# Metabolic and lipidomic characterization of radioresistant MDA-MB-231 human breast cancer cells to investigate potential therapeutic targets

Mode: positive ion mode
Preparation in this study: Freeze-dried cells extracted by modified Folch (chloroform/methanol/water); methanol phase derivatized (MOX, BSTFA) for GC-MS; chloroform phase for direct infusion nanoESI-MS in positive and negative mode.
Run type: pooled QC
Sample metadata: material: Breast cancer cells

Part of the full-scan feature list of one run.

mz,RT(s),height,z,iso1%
617.0,25,2.0e4,-,-
703.7,25,2.0e4,-,-
772.7,25,1.9e4,-,-
563.5,26,3.1e4,-,-
615.0,26,2.8e4,-,-
790.3,26,2.8e4,-,-
807.6,26,2.0e4,-,-
594.5,26,3.7e4,-,-
804.9,26,3.7e4,-,-
531.9,26,2.6e4,-,-
815.5,26,2.2e4,-,-
812.6,26,2.1e4,-,-
630.9,26,1.9e4,-,-
562.8,26,3.2e4,1,48
790.4,26,2.4e4,-,-
533.2,26,2.2e4,-,-
758.8,26,3.3e4,-,-
684.2,26,2.2e4,-,-
797.6,26,2.0e4,-,-
596.6,26,1.8e4,-,-
985.4,26,2.8e4,-,-
815.9,26,2.6e4,-,-
1041.0,26,2.2e4,-,-
806.5,26,2.0e4,-,-
794.8,26,2.0e4,-,-
485.2,26,1.9e4,-,-
832.7,26,2.3e4,-,-
598.7,26,2.1e4,-,-
707.5,26,1.9e4,-,-
590.8,26,1.9e4,-,-
746.0,26,1.8e4,-,-
805.1,26,3.2e4,-,-
821.0,26,2.5e4,-,-
773.5,26,2.3e4,-,-
774.3,26,2.1e4,-,-
598.4,26,2.0e4,-,-
480.7,26,1.9e4,-,-
606.9,26,1.8e4,-,-
703.5,27,2.6e4,-,-
809.2,27,2.4e4,-,-
832.3,27,2.4e4,-,-
791.4,27,1.8e4,-,-
730.4,27,1.8e4,1,61
677.2,27,1.8e4,-,-
836.5,27,1.7e4,1,76
608.0,27,2.8e4,-,-
808.6,27,2.3e4,-,-
624.8,27,2.2e4,-,-
1168.2,27,1.9e4,-,-
532.2,27,3.4e4,1,43
805.5,27,2.6e4,-,-
824.3,27,2.2e4,-,-
1168.5,27,2.2e4,-,-
680.0,27,1.8e4,-,-
763.0,27,1.8e4,-,-
758.2,27,3.2e4,-,-
614.8,27,2.7e4,-,-
522.9,27,2.5e4,-,-
532.4,27,2.4e4,-,-
1034.4,27,2.1e4,-,-
687.9,27,1.9e4,-,-
1042.6,27,1.8e4,-,-
612.0,27,3.4e4,-,-
824.7,27,2.6e4,-,-
783.5,27,2.6e4,-,-
821.0,27,2.5e4,-,-
748.5,27,2.2e4,-,-
613.4,27,2.1e4,-,-
643.3,27,1.9e4,-,-
835.7,27,1.8e4,-,-
580.3,27,1.7e4,-,-
608.6,27,3.4e4,-,-
959.8,27,1.8e4,-,-
812.6,27,1.7e4,-,-
704.2,27,2.1e4,-,-
1168.6,27,2.0e4,-,-
840.8,27,1.9e4,1,73
623.3,27,1.9e4,-,-
616.6,27,1.8e4,-,-
730.6,27,1.7e4,-,-
611.3,27,3.4e4,-,-
746.6,27,2.9e4,1,70
782.7,27,2.8e4,-,-
580.6,27,2.0e4,-,-
504.6,27,1.9e4,-,-
686.1,27,1.8e4,-,-
640.2,27,2.0e4,-,-
595.8,28,2.8e4,-,-
896.3,28,2.7e4,-,-
811.5,28,2.5e4,-,-
808.6,28,2.4e4,-,-
832.5,28,1.8e4,-,-
599.9,28,1.8e4,-,-
768.4,28,2.3e4,-,-
782.8,28,2.2e4,-,-
1039.3,28,2.1e4,-,-
832.5,28,2.5e4,-,-
1035.7,28,2.4e4,-,-
777.1,28,2.0e4,-,-
686.1,28,2.3e4,-,-
